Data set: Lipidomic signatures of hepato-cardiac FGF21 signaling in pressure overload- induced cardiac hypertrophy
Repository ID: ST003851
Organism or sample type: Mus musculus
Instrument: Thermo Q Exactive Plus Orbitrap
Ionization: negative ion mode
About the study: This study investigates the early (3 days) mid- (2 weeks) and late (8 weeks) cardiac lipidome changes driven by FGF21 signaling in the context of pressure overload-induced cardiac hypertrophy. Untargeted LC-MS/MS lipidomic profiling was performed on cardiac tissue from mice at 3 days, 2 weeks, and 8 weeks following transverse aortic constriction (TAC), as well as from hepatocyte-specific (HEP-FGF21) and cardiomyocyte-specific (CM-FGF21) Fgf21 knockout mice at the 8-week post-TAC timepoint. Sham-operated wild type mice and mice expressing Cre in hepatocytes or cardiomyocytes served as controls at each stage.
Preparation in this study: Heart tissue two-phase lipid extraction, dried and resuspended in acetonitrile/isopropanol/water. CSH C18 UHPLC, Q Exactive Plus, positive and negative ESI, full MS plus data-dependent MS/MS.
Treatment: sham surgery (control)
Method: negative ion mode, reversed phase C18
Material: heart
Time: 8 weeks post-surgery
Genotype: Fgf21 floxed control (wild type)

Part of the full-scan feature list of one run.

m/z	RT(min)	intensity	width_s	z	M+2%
264.1358	19.06	7.1e4	9	-	-
239.0145	19.06	6.8e4	14	-	-
158.8920	19.07	3.6e5	5	-	-
159.9745	19.08	3.0e5	12	-	-
238.9321	19.08	1.2e5	15	-	-
257.0053	19.08	8.4e4	176	-	-
234.9292	19.09	2.0e5	17	-	-
230.9313	19.09	1.6e5	16	-	-
159.9776	19.09	9.7e4	19	-	-
271.0213	19.09	7.5e4	13	-	-
235.9305	19.11	1.0e5	17	-	-
368.9997	19.11	9.8e4	20	-	-
236.9300	19.12	3.1e5	16	-	-
156.9798	19.12	1.2e5	28	-	-
177.8879	19.12	1.0e5	18	-	-
232.9295	19.12	9.6e4	14	-	-
291.0446	19.12	7.0e4	11	-	-
219.8780	19.15	3.3e5	9	-	-
233.9304	19.15	2.0e5	14	-	-
174.8869	19.15	9.8e4	36	-	-
381.9447	19.15	6.1e4	12	-	-
155.8858	19.16	4.1e5	20	-	-
221.9858	19.16	6.1e4	22	-	-
397.8894	19.17	8.5e4	15	-	-
203.9401	19.20	3.3e5	18	-	-
160.9727	19.20	8.1e4	22	-	-
340.9407	19.22	1.5e5	19	-	-
243.9529	19.22	1.5e5	37	-	-
356.9148	19.22	9.5e4	15	-	-
224.8797	19.23	2.3e5	17	-	-
312.8867	19.23	6.8e4	18	-	-
216.8789	19.25	2.9e5	11	-	-
326.1882	19.26	2.1e5	3	-	-
222.8403	19.26	1.1e5	20	-	-
297.1465	19.26	8.9e4	4	-	-
219.8780	19.27	3.2e5	11	-	-
216.8789	19.29	3.0e5	30	-	-
218.8772	19.29	2.2e5	54	-	-
185.9102	19.30	6.9e4	39	-	-
158.8848	19.32	4.0e5	3	-	-
183.8551	19.33	8.1e4	27	-	-
178.8577	19.36	7.0e4	7	-	-
158.8849	19.39	3.7e5	4	-	-
874.5615	19.39	1.2e5	7	1	-
198.8635	19.41	1.7e5	16	-	-
186.8870	19.44	4.1e5	13	-	-
219.8780	19.44	3.1e5	4	-	-
155.8858	19.48	3.7e5	11	-	-
202.9388	19.48	3.2e5	9	-	-
176.8583	19.54	7.6e4	5	-	-
178.8577	19.55	1.3e5	16	-	-
204.9395	19.57	3.8e5	10	-	-
186.8870	19.64	3.8e5	26	-	-
176.8581	19.69	6.6e4	8	-	-
189.8880	19.76	3.9e5	13	-	-
204.9395	19.76	3.5e5	16	-	-
178.8576	19.76	1.1e5	3	-	-
159.8837	19.83	3.9e5	9	-	-
158.8848	19.83	3.3e5	6	-	-
189.8880	19.88	3.5e5	10	-	-
158.0810	19.90	2.6e5	7	-	-
